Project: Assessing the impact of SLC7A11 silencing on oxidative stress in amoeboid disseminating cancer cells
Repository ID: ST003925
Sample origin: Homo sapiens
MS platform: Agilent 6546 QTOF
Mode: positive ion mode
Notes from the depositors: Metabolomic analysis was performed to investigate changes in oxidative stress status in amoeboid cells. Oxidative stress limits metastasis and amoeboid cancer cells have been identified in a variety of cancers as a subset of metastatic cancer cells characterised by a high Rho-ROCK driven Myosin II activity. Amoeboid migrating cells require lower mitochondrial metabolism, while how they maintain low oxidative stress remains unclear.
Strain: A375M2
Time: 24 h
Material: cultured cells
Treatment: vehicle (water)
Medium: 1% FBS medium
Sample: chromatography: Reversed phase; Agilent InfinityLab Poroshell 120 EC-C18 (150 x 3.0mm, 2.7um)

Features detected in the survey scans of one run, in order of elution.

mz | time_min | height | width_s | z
112.039 | 7.45 | 1.2e4 | 9 | -
249.084 | 7.45 | 1.2e4 | 7 | -
250.103 | 7.45 | 1.1e4 | 8 | 1
741.173 | 7.45 | 1.1e4 | 4 | -
543.239 | 7.45 | 1.0e4 | 5 | -
211.143 | 7.45 | 9.3e3 | 5 | -
919.125 | 7.45 | 8.9e3 | 5 | -
428.096 | 7.45 | 8.7e3 | 5 | -
194.117 | 7.45 | 7.9e3 | 7 | -
138.054 | 7.45 | 7.3e3 | 7 | -
113.023 | 7.45 | 7.2e3 | 6 | -
283.095 | 7.45 | 7.2e3 | 5 | -
933.111 | 7.45 | 7.1e3 | 5 | -
483.167 | 7.45 | 6.9e3 | 4 | -
1066.209 | 7.45 | 6.9e3 | 4 | -
154.049 | 7.45 | 6.5e3 | 7 | -
151.047 | 7.45 | 5.9e3 | 5 | -
353.217 | 7.47 | 3.8e4 | 6 | 1
852.302 | 7.47 | 3.6e4 | 5 | 1
162.066 | 7.47 | 3.1e4 | 7 | -
763.164 | 7.47 | 1.9e4 | 5 | -
779.127 | 7.47 | 1.7e4 | 6 | 1
603.168 | 7.47 | 1.7e4 | 5 | 1
164.081 | 7.47 | 1.3e4 | 6 | -
874.279 | 7.47 | 1.1e4 | 4 | -
108.055 | 7.47 | 1.1e4 | 5 | -
785.146 | 7.47 | 1.1e4 | 5 | -
111.055 | 7.47 | 8.6e3 | 6 | -
765.141 | 7.47 | 8.5e3 | 5 | -
880.296 | 7.47 | 7.7e3 | 4 | -
1072.223 | 7.47 | 7.5e3 | 4 | -
955.090 | 7.47 | 7.4e3 | 5 | -
1050.240 | 7.47 | 7.4e3 | 4 | -
858.307 | 7.47 | 6.8e3 | 4 | -
795.097 | 7.47 | 6.8e3 | 5 | -
939.125 | 7.47 | 5.9e3 | 4 | -
890.250 | 7.47 | 5.7e3 | 4 | -
277.078 | 7.49 | 3.8e4 | 7 | -
310.074 | 7.49 | 3.7e4 | 7 | 1
182.044 | 7.49 | 2.7e4 | 9 | 1
508.013 | 7.49 | 2.5e4 | 7 | 1
492.048 | 7.49 | 1.9e4 | 7 | 1
661.996 | 7.49 | 1.5e4 | 7 | -
494.026 | 7.49 | 1.4e4 | 7 | 1
441.164 | 7.49 | 1.2e4 | 6 | -
609.184 | 7.49 | 1.0e4 | 5 | -
263.123 | 7.49 | 9.9e3 | 7 | -
683.976 | 7.49 | 8.2e3 | 7 | -
801.107 | 7.49 | 7.8e3 | 5 | -
152.031 | 7.49 | 7.8e3 | 8 | -
266.080 | 7.49 | 7.7e3 | 7 | -
668.012 | 7.49 | 7.5e3 | 6 | -
124.037 | 7.49 | 7.0e3 | 7 | -
574.221 | 7.49 | 7.0e3 | 4 | -
457.189 | 7.49 | 6.0e3 | 5 | -
435.207 | 7.49 | 5.9e3 | 5 | -
817.065 | 7.49 | 5.8e3 | 7 | -
371.228 | 7.50 | 2.3e4 | 6 | 1
514.030 | 7.50 | 8.7e3 | 6 | -
523.982 | 7.50 | 8.3e3 | 7 | -
529.993 | 7.50 | 7.0e3 | 6 | -
648.007 | 7.50 | 6.2e3 | 7 | -
705.958 | 7.50 | 6.1e3 | 7 | -
115.075 | 7.50 | 6.0e3 | 5 | -
175.107 | 7.52 | 2.2e4 | 5 | -
323.131 | 7.52 | 2.2e4 | 4 | -
313.222 | 7.52 | 2.1e4 | 4 | -
244.128 | 7.52 | 1.2e4 | 8 | -
451.148 | 7.52 | 1.2e4 | 9 | -
238.118 | 7.52 | 1.0e4 | 4 | -
245.058 | 7.52 | 9.2e3 | 5 | -
301.149 | 7.52 | 7.2e3 | 5 | -
342.105 | 7.52 | 6.5e3 | 4 | -
332.944 | 7.52 | 5.7e3 | 7 | -
193.096 | 7.54 | 3.5e4 | 5 | -
355.142 | 7.54 | 2.3e4 | 7 | 1
401.213 | 7.54 | 1.5e4 | 4 | -
311.153 | 7.54 | 1.2e4 | 6 | -
214.070 | 7.54 | 9.1e3 | 4 | -
190.106 | 7.54 | 8.1e3 | 7 | -
458.231 | 7.54 | 6.9e3 | 4 | -
196.917 | 7.54 | 5.9e3 | 10 | -
179.081 | 7.54 | 5.5e3 | 4 | -
236.899 | 7.55 | 2.2e4 | 12 | -
257.056 | 7.55 | 2.0e4 | 6 | -
298.869 | 7.55 | 6.6e3 | 12 | -
471.022 | 7.55 | 6.0e3 | 4 | -
398.874 | 7.57 | 1.6e4 | 12 | -
377.124 | 7.57 | 7.2e3 | 6 | -
440.859 | 7.57 | 6.9e3 | 10 | -
588.824 | 7.57 | 6.1e3 | 14 | -
376.905 | 7.57 | 6.0e3 | 7 | -
154.083 | 7.59 | 3.6e4 | 4 | -
301.142 | 7.59 | 3.4e4 | 4 | -
338.095 | 7.59 | 3.2e4 | 5 | 1
176.065 | 7.59 | 2.7e4 | 5 | -
367.993 | 7.59 | 2.5e4 | 6 | -
412.862 | 7.59 | 2.5e4 | 8 | -
216.053 | 7.59 | 2.0e4 | 6 | 1
463.117 | 7.59 | 1.9e4 | 5 | -
